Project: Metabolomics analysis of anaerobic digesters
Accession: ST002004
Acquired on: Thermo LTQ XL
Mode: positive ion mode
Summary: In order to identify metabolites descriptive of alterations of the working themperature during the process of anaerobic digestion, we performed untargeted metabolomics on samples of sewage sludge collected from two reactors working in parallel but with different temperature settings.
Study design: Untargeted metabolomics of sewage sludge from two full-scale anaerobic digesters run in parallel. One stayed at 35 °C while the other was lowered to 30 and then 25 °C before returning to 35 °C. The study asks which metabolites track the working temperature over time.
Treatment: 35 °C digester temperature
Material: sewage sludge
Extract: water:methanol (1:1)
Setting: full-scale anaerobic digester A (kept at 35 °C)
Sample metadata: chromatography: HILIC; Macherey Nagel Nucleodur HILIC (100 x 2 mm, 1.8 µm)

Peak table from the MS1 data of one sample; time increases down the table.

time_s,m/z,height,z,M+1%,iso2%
1203,288.117,1.2e4,-,-,-
1204,200.019,1.2e4,-,-,-
1204,81.987,3.7e4,-,-,-
1205,98.975,1.2e4,-,-,-
1206,306.263,9.7e3,-,-,-
1207,117.113,1.4e4,-,-,-
1207,104.992,1.2e4,-,-,-
1207,358.368,8.7e3,-,-,-
1208,213.934,9.9e3,-,-,-
1208,406.202,9.2e3,-,-,-
1208,289.113,8.9e3,-,-,-
1209,268.097,2.1e4,-,-,-
1210,112.895,2.9e4,-,-,-
1210,200.026,1.5e4,-,-,-
1210,398.002,1.1e4,-,-,-
1210,87.091,9.8e3,-,-,-
1210,302.305,9.8e3,-,-,-
1211,326.067,1.7e4,-,-,-
1212,287.116,1.2e5,-,-,-
1212,140.001,2.4e5,-,-,-
1212,155.154,9.3e3,-,-,-
1213,325.073,1.4e4,-,-,-
1214,200.026,1.6e4,-,-,-
1215,286.107,1.9e4,-,-,-
1215,551.354,8.8e3,-,-,-
1218,96.921,1.3e4,-,-,-
1218,414.952,9.5e3,-,-,-
1219,178.125,2.1e4,-,-,-
1221,286.120,1.9e4,-,-,-
1221,204.015,1.5e4,-,-,-
1221,114.892,9.1e3,-,-,-
1221,64.015,3.9e5,-,-,-
1221,524.306,1.1e4,-,-,-
1222,164.103,2.4e4,-,-,-
1223,114.091,1.4e4,-,-,-
1224,117.113,1.3e4,-,-,-
1225,64.015,3.4e5,-,-,-
1228,165.109,2.3e5,-,-,-
1229,140.001,2.6e5,-,-,-
1229,104.107,1.3e4,-,-,-
1229,200.026,9.7e3,-,-,-
1229,164.094,9.2e3,-,-,-
1229,480.279,8.8e3,-,-,-
1230,164.106,5.6e4,-,-,-
1230,105.042,1.4e4,-,-,-
1230,243.287,1.2e4,-,-,-
1230,200.019,9.4e3,-,-,-
1230,117.113,1.6e4,-,-,-
1230,164.097,1.1e4,-,-,-
1231,146.093,2.4e4,-,-,-
1231,256.973,1.6e4,-,-,-
1231,356.352,1.0e4,-,-,-
1232,104.992,1.4e4,-,-,-
1232,503.375,1.1e4,-,-,-
1233,288.109,7.2e4,1,13,-
1233,286.119,2.9e4,-,-,-
1233,326.067,1.7e4,-,-,-
1233,77.071,1.6e4,-,-,-
1233,288.117,1.5e4,-,-,-
1233,167.110,9.6e3,-,-,-
1233,328.320,9.0e3,-,-,-
1233,267.171,8.8e3,-,-,-
1234,165.109,2.3e5,-,-,-
1234,105.042,1.0e4,-,-,-
1234,151.096,8.9e3,-,-,-
1235,268.097,1.9e4,-,-,-
1235,286.106,1.7e4,-,-,-
1236,306.263,1.8e4,-,-,-
1237,212.086,9.0e3,-,-,-
1237,464.305,8.8e3,-,-,-
1238,96.921,1.4e4,-,-,-
1239,164.140,1.5e4,-,-,-
1239,325.073,1.7e4,-,-,-
1239,164.079,1.5e4,-,-,-
1239,98.975,1.1e4,-,-,-
1239,267.171,9.6e3,-,-,-
1240,112.895,2.4e4,-,-,-
1242,64.015,3.9e5,-,-,-
1242,326.067,1.2e4,-,-,-
1243,77.071,1.1e4,-,-,-
1244,104.106,9.7e3,-,-,-
1246,81.987,3.0e4,-,-,-
1246,268.103,1.3e4,-,-,-
1248,164.098,1.5e4,-,-,-
1248,64.015,3.6e5,-,-,-
1248,165.109,2.5e5,-,-,-
1248,146.094,2.1e4,-,-,-
1248,200.027,9.1e3,-,-,-
1249,286.119,2.8e4,-,-,-
1249,104.992,1.6e4,-,-,-
1250,64.015,3.7e5,-,-,-
1250,480.279,1.0e4,-,-,-
1250,81.044,9.2e3,-,-,-
1251,268.099,1.4e4,-,-,-
1252,164.113,8.2e4,-,-,-
1253,166.115,1.4e4,-,-,-
1253,524.305,1.1e4,-,-,-
1255,164.106,5.8e4,-,-,-
1255,358.367,1.5e4,-,-,-
1255,212.086,1.0e4,-,-,-
1255,382.028,9.1e3,-,-,-
1256,81.987,2.5e4,-,-,-
1257,326.067,1.6e4,-,-,-
1258,96.921,1.4e4,-,-,-
1259,218.996,1.0e4,-,-,-
1260,370.294,1.6e4,-,-,-
1260,117.113,1.2e4,-,-,-
1261,104.992,1.5e4,-,-,-
1262,181.028,2.2e5,-,-,-
1262,286.108,1.9e4,-,-,-
1262,151.096,8.8e3,-,-,-
1263,98.975,1.3e4,-,-,-
1264,140.001,1.5e5,-,-,-
1264,288.117,1.7e4,-,-,-
1264,406.202,1.1e4,-,-,-
1265,267.171,9.9e3,-,-,-
1266,81.987,2.4e4,-,-,-
1268,74.096,1.0e5,-,-,-
1268,112.895,2.3e4,-,-,-
1268,268.102,1.2e4,-,-,-
1269,164.103,2.6e4,-,-,-
1269,183.047,1.5e4,-,-,-
1270,64.015,3.5e5,1,2,-
1270,176.139,2.8e4,-,-,-
1271,165.109,2.6e5,-,-,-
1271,268.097,1.8e4,-,-,-
1271,326.068,1.3e4,-,-,-
1271,286.122,1.1e4,-,-,-
1271,96.922,1.0e4,-,-,-
1272,164.106,9.4e4,-,-,-
1272,59.059,3.8e4,-,-,-
1272,178.125,2.4e4,-,-,-
1273,124.094,1.9e4,-,-,-
1273,146.099,1.4e4,-,-,-
1274,64.015,3.7e5,1,2,-
1274,204.141,1.7e4,-,-,-
1274,167.110,1.4e4,-,-,-
1274,112.896,1.1e4,-,-,-
1275,165.109,2.9e5,-,-,-
1275,287.116,1.1e5,-,-,-
1275,503.376,1.1e4,-,-,-
1275,104.107,9.2e3,-,-,-
1275,482.404,8.9e3,-,-,-
1276,140.001,1.5e5,-,-,-
1277,164.107,9.8e4,-,-,-
1277,524.305,9.7e3,-,-,-
1278,435.250,1.6e4,-,-,-
1278,114.091,1.6e4,-,-,-
1279,64.015,3.7e5,-,-,-
1280,81.987,3.0e4,-,-,-
1280,164.120,1.6e4,-,-,-
1280,217.104,8.7e3,-,-,-
1281,194.117,9.3e3,-,-,-
1283,212.086,8.8e3,-,-,-
1284,140.001,1.6e5,-,-,-
1284,166.106,1.6e5,-,-,-
1284,286.119,3.5e4,-,-,-
1284,344.167,2.2e4,-,-,-
1284,267.171,9.9e3,-,-,-
1284,114.892,8.8e3,-,-,-
1285,164.106,9.0e4,-,-,-
1286,164.140,1.8e4,-,-,-
1287,370.295,1.4e4,-,-,-
1287,61.047,8.9e3,-,-,-
1288,165.109,2.8e5,-,-,-
1288,325.071,1.4e4,-,-,-
1288,268.103,1.3e4,-,-,-
1288,66.149,9.2e3,-,-,-
1289,64.015,2.9e5,-,-,-
1289,286.106,1.5e4,-,-,-
1289,150.094,1.2e4,-,-,-
1289,391.284,1.1e4,-,-,-
1289,98.975,9.2e3,-,-,-
1293,81.987,2.9e4,-,-,-
1293,164.100,1.7e4,-,-,-
1294,165.115,1.5e4,-,-,-
1295,60.063,2.8e4,-,-,-
1295,105.042,1.3e4,-,-,-
1295,59.062,9.9e3,-,-,-
1295,164.095,9.3e3,-,-,-
1296,64.015,3.6e5,1,2,-
1296,222.005,1.2e4,-,-,-
1297,164.114,4.3e4,-,-,-
1298,81.044,1.5e4,-,-,-
1298,96.921,1.1e4,-,-,-
1298,204.995,8.9e3,-,-,-
1299,81.987,2.8e4,-,-,-
1299,146.094,1.0e4,-,-,-
1300,302.305,1.0e4,-,-,-
1300,325.072,9.3e3,-,-,-
1301,164.049,1.6e4,-,-,-
1301,114.091,1.4e4,-,-,-
1302,268.097,2.4e4,-,-,-
1302,164.124,1.0e4,-,-,-
1302,164.106,7.3e4,-,-,-
1302,59.061,3.1e4,-,-,-
1302,286.107,1.4e4,-,-,-
1302,146.099,1.1e4,-,-,-
1303,118.086,5.0e4,-,-,-
1303,59.061,2.0e4,-,-,-
